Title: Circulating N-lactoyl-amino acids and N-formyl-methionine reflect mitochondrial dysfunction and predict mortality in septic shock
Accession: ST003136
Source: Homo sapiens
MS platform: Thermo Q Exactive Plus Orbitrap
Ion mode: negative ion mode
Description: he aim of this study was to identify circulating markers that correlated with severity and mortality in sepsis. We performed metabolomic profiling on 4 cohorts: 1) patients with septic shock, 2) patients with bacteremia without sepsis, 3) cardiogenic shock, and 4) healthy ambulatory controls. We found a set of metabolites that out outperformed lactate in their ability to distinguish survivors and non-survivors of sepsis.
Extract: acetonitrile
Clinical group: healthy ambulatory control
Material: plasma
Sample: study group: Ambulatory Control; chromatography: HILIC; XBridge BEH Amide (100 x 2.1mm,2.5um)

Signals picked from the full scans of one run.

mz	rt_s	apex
173.957	796	5.1e5
91.030	799	1.3e5
172.951	807	4.2e4
255.881	809	5.2e4
351.869	809	3.8e4
172.951	813	4.0e4
273.891	821	1.4e5
274.891	821	3.1e4
195.913	825	2.9e4
91.030	827	1.3e5
172.950	827	4.5e4
91.030	832	1.2e5
173.957	833	6.1e5
172.951	838	5.1e4
364.889	842	4.3e4
116.929	845	8.2e5
91.030	845	1.5e5
293.176	846	4.0e5
467.141	846	6.1e4
287.912	846	4.4e4
286.912	848	2.6e5
141.020	849	3.7e4
269.212	852	3.0e4
268.942	852	2.7e4
234.976	853	2.5e5
311.169	853	1.9e5
265.148	853	1.4e5
227.202	853	1.3e5
237.871	853	1.1e5
238.870	853	1.1e5
72.993	853	1.0e5
234.872	853	9.3e4
241.217	853	8.0e4
236.971	853	7.3e4
246.958	853	6.5e4
297.153	853	6.1e4
271.228	853	4.6e4
217.003	853	4.0e4
160.893	853	2.9e4
318.848	853	2.7e4
174.993	853	2.7e4
173.957	854	7.3e5
119.035	854	6.7e5
325.184	854	2.1e5
339.200	854	9.4e4
281.249	854	9.1e4
344.006	854	7.1e4
239.872	854	6.2e4
236.871	854	5.7e4
242.873	854	5.5e4
299.259	854	3.8e4
91.030	856	4.6e5
352.213	856	1.3e5
130.041	856	1.1e5
120.057	856	9.9e4
144.057	856	7.9e4
116.025	856	7.5e4
132.057	856	7.4e4
172.950	856	6.1e4
235.122	856	6.0e4
135.030	856	5.7e4
269.249	856	5.6e4
222.968	856	5.3e4
181.052	856	4.0e4
162.893	856	3.8e4
117.046	856	3.6e4
220.971	857	1.2e5
234.922	857	9.3e4
142.041	857	8.9e4
122.025	857	7.6e4
292.192	857	4.9e4
156.057	857	3.9e4
221.155	857	3.3e4
304.928	858	1.7e5
244.961	858	1.5e5
250.982	858	1.4e5
228.005	858	6.5e4
227.005	859	6.9e5
119.035	859	6.8e5
285.990	859	9.1e4
168.981	859	7.9e4
167.983	861	1.3e5
328.984	861	4.5e4
173.957	862	8.0e5
233.978	862	1.1e5
306.925	862	3.1e4
245.961	862	2.8e4
391.289	863	9.4e4
172.952	865	6.5e4
136.936	865	4.0e4
174.962	866	1.3e5
74.025	866	7.0e4
229.002	866	4.9e4
293.945	866	4.7e4
226.951	866	4.6e4
305.927	866	3.8e4
181.010	867	4.2e5
292.946	867	2.9e5
233.924	867	1.4e5
336.964	867	7.5e4
172.950	867	6.9e4
286.974	867	4.4e4
358.946	867	3.5e4
246.981	869	1.7e5
329.031	869	8.1e4
214.969	869	4.5e4
294.943	869	3.3e4
175.954	869	3.1e4
302.948	869	3.0e4
196.984	870	4.6e4
189.089	870	3.6e4
351.012	870	3.5e4
262.955	874	7.9e4
330.990	878	3.9e4
268.998	879	3.0e4
172.966	880	6.1e4
164.012	880	4.4e4
274.880	880	4.4e4
352.937	880	3.1e4
167.987	880	3.1e4
174.955	882	5.7e5
156.944	882	7.6e4
313.053	883	9.3e4
374.328	883	8.6e4
291.084	883	7.0e4
184.994	883	5.4e4
248.987	884	9.3e4
190.036	884	4.1e4
376.307	884	3.5e4
374.895	884	3.1e4
310.902	885	4.7e5
370.869	885	9.8e4
311.902	885	9.1e4
312.899	885	7.1e4
293.891	885	6.8e4
350.861	885	5.0e4
396.865	885	4.9e4
381.977	885	3.8e4
292.892	887	3.0e5
198.991	887	8.7e4
257.016	887	8.6e4
334.939	887	7.7e4
348.935	887	7.2e4
252.979	887	5.3e4
294.888	887	4.7e4
316.981	887	3.4e4
172.964	888	4.9e4
474.843	888	3.9e4
236.870	889	6.1e4
255.960	889	3.5e4
254.961	891	3.4e5
240.871	891	1.4e5
197.994	891	1.2e5
288.909	891	1.2e5
155.947	891	1.1e5
318.848	891	3.7e4
212.929	891	3.3e4
338.964	891	3.2e4
257.960	891	3.2e4
316.927	891	2.8e4
316.848	891	2.6e4
256.961	892	1.7e5
276.943	892	6.1e4
278.997	892	5.0e4
417.905	892	3.6e4
366.886	892	3.1e4
414.876	893	4.8e4
178.984	893	4.5e4
418.902	895	1.4e5
74.025	896	6.9e4
173.958	901	7.1e5
270.935	902	5.0e4
419.902	902	4.0e4
434.875	902	2.9e4
440.885	904	4.6e4
313.931	905	9.2e4
382.971	905	3.7e4
74.025	923	8.4e4
